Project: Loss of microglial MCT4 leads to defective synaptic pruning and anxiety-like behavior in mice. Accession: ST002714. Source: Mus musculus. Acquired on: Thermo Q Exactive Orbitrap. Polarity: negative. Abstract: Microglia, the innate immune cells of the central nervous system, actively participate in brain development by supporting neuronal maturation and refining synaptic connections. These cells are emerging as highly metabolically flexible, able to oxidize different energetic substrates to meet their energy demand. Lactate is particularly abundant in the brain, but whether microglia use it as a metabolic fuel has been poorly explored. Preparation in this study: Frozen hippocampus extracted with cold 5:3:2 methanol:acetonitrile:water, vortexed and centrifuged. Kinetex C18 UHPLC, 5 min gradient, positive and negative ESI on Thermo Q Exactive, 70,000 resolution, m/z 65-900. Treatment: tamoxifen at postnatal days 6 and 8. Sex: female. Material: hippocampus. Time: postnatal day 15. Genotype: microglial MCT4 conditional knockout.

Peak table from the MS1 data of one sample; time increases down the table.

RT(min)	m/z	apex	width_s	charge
3.16	160.025	2.2e4	4	-
3.16	158.010	2.1e4	3	-
3.16	181.051	2.1e4	2	-
3.16	195.041	2.0e4	3	-
3.16	169.038	2.0e4	3	-
3.16	169.014	2.0e4	3	-
3.16	209.057	1.9e4	3	-
3.16	132.006	1.8e4	4	-
3.16	154.027	1.7e4	4	-
3.16	194.046	1.7e4	3	-
3.16	160.014	1.6e4	3	-
3.16	155.022	1.5e4	8	-
3.16	221.057	1.4e4	4	-
3.16	207.042	1.3e4	4	-
3.16	156.019	1.2e4	8	-
3.16	197.046	1.2e4	16	-
3.16	170.010	1.2e4	5	-
3.16	210.041	1.2e4	10	-
3.16	123.038	1.1e4	4	-
3.16	187.025	1.0e4	39	-
3.16	216.052	9.5e3	8	-
3.16	224.068	9.3e3	13	-
3.16	224.057	8.9e3	3	-
3.16	236.068	8.8e3	2	-
3.16	125.898	8.7e3	11	-
3.16	214.036	7.7e3	9	-
3.16	201.052	7.1e3	6	-
3.16	222.078	6.1e3	3	-
3.16	226.073	4.9e3	6	-
3.17	417.322	8.8e4	3	1
3.17	132.019	7.2e4	3	-
3.17	133.014	7.1e4	3	-
3.17	158.046	5.8e4	35	-
3.17	393.277	3.6e4	2	-
3.17	103.016	3.3e4	3	-
3.17	133.998	3.1e4	3	-
3.17	144.043	2.7e4	3	-
3.17	144.030	2.6e4	3	-
3.17	213.052	1.7e4	3	-
3.17	161.009	1.5e4	15	-
3.17	128.024	1.3e4	12	-
3.17	395.274	1.2e4	2	-
3.17	202.036	1.1e4	10	-
3.18	333.280	1.4e4	4	-
3.19	269.248	8.7e4	3	1
3.20	116.932	1.2e4	11	-
3.20	814.539	1.2e4	25	-
3.20	773.532	7.7e3	4	-
3.20	237.098	7.4e3	14	-
3.20	80.915	7.0e3	9	-
3.20	73.028	6.9e3	4	-
3.20	768.513	4.7e3	6	-
3.20	125.899	1.3e4	12	-
3.20	451.324	5.8e3	7	-
3.21	94.003	7.6e4	12	-
3.21	95.024	6.4e4	20	-
3.21	68.013	5.5e4	19	-
3.21	108.055	2.4e4	34	-
3.21	93.027	1.6e4	14	-
3.21	85.003	1.4e4	31	-
3.21	81.044	1.2e4	34	-
3.21	77.013	1.1e4	20	-
3.21	92.032	9.8e3	20	-
3.21	140.045	9.2e3	38	-
3.21	179.056	9.0e3	16	-
3.21	117.027	8.8e3	11	-
3.21	105.019	8.6e3	17	-
3.21	193.072	8.3e3	10	-
3.21	215.068	8.3e3	18	-
3.21	139.025	8.2e3	8	-
3.21	112.014	6.2e3	14	-
3.22	149.046	4.0e4	38	-
3.22	128.011	2.6e4	2	-
3.22	67.029	1.8e4	15	-
3.22	93.044	9.3e3	17	-
3.22	174.030	7.5e3	12	-
3.22	222.053	6.9e3	4	-
3.22	240.076	6.3e3	7	-
3.23	295.264	8.9e3	2	-
3.23	393.296	7.3e3	7	-
3.23	815.541	6.0e3	6	-
3.23	163.061	5.9e4	35	-
3.23	136.050	5.6e4	38	-
3.23	119.035	4.4e4	21	-
3.23	138.066	3.5e4	12	-
3.23	161.082	3.4e4	17	-
3.23	175.061	3.3e4	34	-
3.23	107.036	3.2e4	39	-
3.23	94.040	1.9e4	11	-
3.23	162.066	1.9e4	35	-
3.23	160.050	1.8e4	35	-
3.23	158.071	1.4e4	12	-
3.23	154.040	1.0e4	37	-
3.23	152.045	9.5e3	24	-
3.23	135.038	8.8e3	16	-
3.23	191.093	8.4e3	17	-
3.23	214.036	7.9e3	10	-
3.23	215.104	7.1e3	9	-
3.23	122.071	6.5e3	5	-
3.23	127.896	6.5e3	3	-
3.23	214.109	6.4e3	5	-
3.23	115.002	5.9e3	6	-
3.23	156.000	5.8e3	9	-
3.23	74.023	5.7e3	5	-
3.24	171.066	9.3e4	35	1
3.24	172.062	8.5e4	35	-
3.24	186.077	7.5e4	35	1
3.24	148.050	5.3e4	35	-
3.24	225.089	4.1e4	34	-
3.24	146.071	3.3e4	42	-
3.24	200.093	2.8e4	16	-
3.24	188.057	2.7e4	34	-
3.24	134.071	2.6e4	36	-
3.24	210.078	2.3e4	35	-
3.24	212.093	2.2e4	13	-
3.24	227.104	1.9e4	10	-
3.24	214.073	1.7e4	9	-
3.24	148.025	1.7e4	8	-
3.24	238.084	1.3e4	15	-
3.24	224.093	1.1e4	34	-
3.24	176.057	1.1e4	41	-
3.24	229.084	1.1e4	37	-
3.24	208.062	1.1e4	29	-
3.24	204.088	1.1e4	15	-
3.24	129.044	1.0e4	11	-
3.24	145.038	1.0e4	35	-
3.24	204.052	9.1e3	13	-
3.24	236.069	8.7e3	3	-
3.24	151.061	8.7e3	21	-
3.24	148.070	7.8e3	14	-
3.24	250.084	7.5e3	27	-
3.24	241.084	7.2e3	8	-
3.24	176.093	6.7e3	8	-
3.24	164.057	5.4e3	2	-
3.26	121.028	5.0e4	6	-
3.26	340.203	9.1e3	21	-
3.26	108.032	8.7e3	9	-
3.26	537.382	8.5e3	31	-
3.26	160.070	8.2e3	24	-
3.26	159.938	7.6e3	11	-
3.26	768.546	7.5e3	14	-
3.26	213.015	7.4e3	21	-
3.26	419.151	7.3e3	12	-
3.26	228.100	7.2e3	4	-
3.26	78.917	6.3e3	5	-
3.26	688.580	5.8e3	6	-
3.26	85.028	5.6e3	4	-
3.27	124.050	9.0e4	36	-
3.27	105.044	5.4e4	38	-
3.27	110.034	4.9e4	14	-
3.27	96.055	2.7e4	12	-
3.27	177.077	2.0e4	13	-
3.27	202.073	1.7e4	22	-
3.27	178.061	1.4e4	8	-
3.27	122.054	9.1e3	9	-
3.27	255.087	7.9e3	11	-
3.27	149.993	7.6e3	37	-
3.27	80.915	7.5e3	4	-
3.27	242.985	7.3e3	7	-
3.27	213.076	7.2e3	31	-
3.27	229.108	6.7e3	6	-
3.27	742.538	6.5e3	6	-
3.27	97.064	6.4e3	3	-
3.27	187.098	6.4e3	7	-
3.27	369.258	6.2e3	8	-
3.27	389.267	6.1e3	5	-
3.27	407.265	6.1e3	4	-
3.27	110.974	5.8e3	3	-
3.28	198.078	4.8e4	12	-
3.28	146.054	2.1e4	12	-
3.28	164.045	1.5e4	34	-
3.28	195.067	8.2e3	18	-
3.28	173.065	7.9e3	24	-
3.28	176.045	6.8e3	10	-
3.28	199.097	6.1e3	7	-
3.28	205.072	2.5e4	37	-
3.28	156.055	2.3e4	38	-
3.28	239.104	1.8e4	12	-
3.28	188.093	1.8e4	37	-
3.28	121.059	1.3e4	34	-
3.28	362.286	1.1e4	22	-
3.28	226.084	1.1e4	12	-
3.28	241.073	8.3e3	22	-
3.28	131.060	7.4e3	7	-
3.28	230.104	6.3e3	6	-
3.28	298.156	5.6e3	2	-
3.29	393.311	5.0e3	4	-
3.30	792.537	7.2e3	18	-
3.31	98.034	1.8e4	19	-
3.31	151.025	1.4e4	26	-
3.31	162.041	1.4e4	37	-
3.31	123.006	9.3e3	8	-
3.31	164.082	5.6e3	9	-
3.32	69.008	8.0e4	19	-
3.32	100.998	7.3e4	5	-
3.32	66.008	7.0e4	15	-
3.32	97.003	7.0e4	2	-
3.32	89.013	6.0e4	19	-
3.32	80.000	5.6e4	7	-
3.32	102.008	5.1e4	7	-
3.32	65.997	4.5e4	8	-
3.32	107.011	4.4e4	7	-
3.32	123.030	4.0e4	13	-
3.32	121.998	3.2e4	8	-
3.32	136.014	3.1e4	16	-
3.32	138.029	3.1e4	14	-
3.32	163.025	3.1e4	12	-
3.32	111.018	3.0e4	20	-
3.32	109.003	3.0e4	7	-
3.32	106.003	2.9e4	6	-
3.32	79.029	2.4e4	15	-
3.32	93.019	2.2e4	7	-
3.32	115.013	2.1e4	11	-
3.32	98.011	2.0e4	12	-
3.32	82.016	1.6e4	5	-
3.32	137.045	1.5e4	38	-
3.32	162.030	1.5e4	13	-
3.32	114.008	1.5e4	6	-
3.32	106.016	1.4e4	14	-
3.32	109.998	1.2e4	17	-
3.32	96.019	1.2e4	6	-
3.32	160.038	1.0e4	27	-
3.32	126.029	9.3e3	20	-
3.32	115.029	9.2e3	22	-
3.32	211.037	8.7e3	19	-
3.32	100.014	8.1e3	7	-
3.32	140.009	8.0e3	7	-
3.32	105.008	7.9e3	10	-
3.32	222.053	7.0e3	5	-
3.32	94.028	6.4e3	6	-
3.32	127.013	5.9e3	5	-
3.32	200.020	5.7e3	4	-
3.32	187.036	5.5e3	4	-
3.34	427.321	5.9e3	2	-
3.37	184.062	5.2e4	35	-
3.37	128.011	2.7e4	6	-
3.37	135.019	2.0e4	16	-
3.37	212.057	1.6e4	2	-
3.37	190.036	1.5e4	11	-
3.37	171.041	1.2e4	34	-
3.37	237.053	9.6e3	28	-
3.37	170.010	9.6e3	11	-
3.37	100.002	8.7e3	10	-
3.37	158.022	8.3e3	6	-
3.37	94.011	8.1e3	6	-
3.37	118.014	8.0e3	10	-
3.37	226.073	8.0e3	5	-
3.37	156.019	7.7e3	8	-
3.37	201.052	7.6e3	12	-
3.37	223.037	7.5e3	3	-
3.37	92.013	7.3e3	5	-
3.37	239.068	7.2e3	4	-
3.37	193.026	7.1e3	4	-
3.37	192.031	6.0e3	3	-
3.37	144.038	5.4e3	3	-
3.38	121.028	4.5e4	7	-
3.38	132.953	7.0e3	3	-
3.38	131.060	4.6e3	3	-
3.39	793.533	5.3e3	5	-
3.40	389.268	5.1e3	4	-
3.41	227.092	5.5e3	4	-
3.42	325.184	8.6e4	26	1
3.42	121.028	6.0e4	3	-
3.42	297.153	3.8e4	26	-
3.42	293.179	3.0e4	38	-
3.42	587.339	2.3e4	24	-
3.42	340.203	1.1e4	15	-
3.42	791.567	7.5e3	6	-
3.43	150.066	3.8e4	35	-
3.43	121.039	2.7e4	35	-
3.43	252.100	2.5e4	5	-
3.43	199.073	2.4e4	35	-
3.43	108.038	2.3e4	20	-
3.43	536.380	2.3e4	11	-
3.43	134.058	2.0e4	18	-
3.43	165.077	2.0e4	31	-
3.43	189.077	2.0e4	20	-
3.43	312.172	1.8e4	25	-
3.43	119.043	1.5e4	9	-
3.43	119.060	1.4e4	22	-
3.43	589.336	1.3e4	23	-
3.43	264.100	1.3e4	4	-
3.43	240.100	1.2e4	35	-
3.43	187.081	9.5e3	8	-
3.43	269.248	9.1e3	11	-
3.43	773.532	8.8e3	10	-
3.43	84.019	8.7e3	28	-
3.43	149.082	8.7e3	28	-
3.43	228.088	8.6e3	21	-
3.43	451.324	8.6e3	8	-
3.43	844.547	8.3e3	18	-
3.43	191.093	8.2e3	6	-
3.43	842.583	8.1e3	9	-
3.43	239.092	7.4e3	4	-
3.43	742.539	7.3e3	5	-
3.43	110.974	7.1e3	7	-
3.43	242.985	6.7e3	4	-
3.43	179.056	6.6e3	4	-
3.43	164.082	6.6e3	4	-
3.43	176.046	6.4e3	5	-
3.43	213.149	6.2e3	4	-
3.43	387.293	6.0e3	3	-
3.44	161.046	5.7e4	4	-
3.44	144.019	5.2e4	9	-
3.44	174.041	5.0e4	4	-
3.44	103.016	4.5e4	3	-
3.44	142.015	4.1e4	2	-
3.44	121.014	2.9e4	4	-
3.44	123.019	2.7e4	9	-
3.44	200.057	2.5e4	15	-
3.44	132.030	2.3e4	15	-
3.44	150.030	2.0e4	4	-
3.44	148.014	2.0e4	17	-
3.44	175.025	1.9e4	3	-
3.44	199.036	1.6e4	8	-
3.44	119.047	1.5e4	7	-
3.44	185.057	1.4e4	27	-
3.44	149.009	1.4e4	8	-
3.44	104.011	1.3e4	22	-
3.44	225.052	1.2e4	5	-
3.44	148.033	1.2e4	33	-
3.44	177.041	1.2e4	4	-
3.44	105.032	1.1e4	16	-
3.44	236.069	8.9e3	5	-
3.45	96.008	2.9e4	17	-
3.45	79.016	1.6e4	20	-
3.45	91.012	1.3e4	36	-
3.45	105.008	7.7e3	3	-
3.45	66.016	6.9e3	3	-
3.46	369.267	7.5e3	5	-
3.48	379.252	6.6e4	2	-
3.48	445.371	5.3e4	2	1
3.48	319.240	5.3e4	2	-
3.48	757.656	1.8e4	2	-
3.48	321.238	1.5e4	2	-
3.49	329.270	2.0e4	2	-
3.49	213.015	8.1e3	15	-
3.50	180.033	3.5e4	26	-
3.50	135.970	2.9e4	41	-
3.50	168.988	2.6e4	45	-
3.50	116.933	2.5e4	7	-
3.50	129.044	7.9e3	17	-
3.50	213.149	6.7e3	6	-
3.50	242.985	5.8e3	6	-
3.51	339.199	4.9e4	26	-
3.51	213.089	4.7e4	34	-
3.51	679.547	2.7e4	22	-
3.51	183.067	2.1e4	35	-
3.51	653.459	1.2e4	22	-
3.51	236.096	1.1e4	26	-
3.51	132.899	9.6e3	9	-
3.51	116.924	8.9e3	5	-
3.51	115.002	6.2e3	3	-
3.52	121.028	6.0e4	6	-
3.52	105.959	1.6e4	43	-
3.52	212.978	1.3e4	27	-
3.52	266.116	1.0e4	4	-
3.52	80.915	8.7e3	14	-
3.52	251.105	7.8e3	32	-
3.52	122.054	7.6e3	15	-
3.52	307.194	7.4e3	9	-
3.52	143.106	6.2e3	4	-
3.52	279.111	5.9e3	5	-
3.53	243.100	9.1e3	14	-
3.53	248.581	7.7e3	6	-
3.53	215.104	7.0e3	11	-
3.55	202.036	9.8e3	19	-
3.56	197.046	1.0e4	16	-
3.56	172.051	8.5e3	14	-
3.56	135.038	8.0e3	13	-
3.56	191.057	7.1e3	4	-
3.56	793.532	6.3e3	3	-
3.56	121.028	5.1e4	2	-
3.56	742.538	5.6e3	3	-
3.58	105.019	6.2e3	7	-
3.59	187.081	8.0e3	11	-
3.59	841.534	7.7e3	16	-
3.59	239.068	5.8e3	3	-
3.60	144.055	5.1e4	38	-
3.60	128.011	2.7e4	6	-
3.60	223.073	1.8e4	34	-
3.60	190.072	1.4e4	34	-
3.60	134.054	1.4e4	35	-
3.60	112.987	1.0e4	13	-
3.60	92.032	8.1e3	12	-
3.60	839.540	7.6e3	11	-
3.61	107.024	7.1e4	14	-
3.61	103.016	4.1e4	3	-
3.61	409.311	3.7e4	2	-
3.61	80.024	2.6e4	18	-
3.61	84.008	2.3e4	37	-
3.61	121.003	2.1e4	7	-
3.61	148.061	1.9e4	11	-
3.61	445.238	1.6e4	16	-
3.61	162.077	1.6e4	14	-
3.61	201.089	1.5e4	14	-
3.61	766.512	1.3e4	11	-
3.61	216.088	1.2e4	37	-
3.61	93.044	1.1e4	9	-
3.61	145.027	9.6e3	7	-
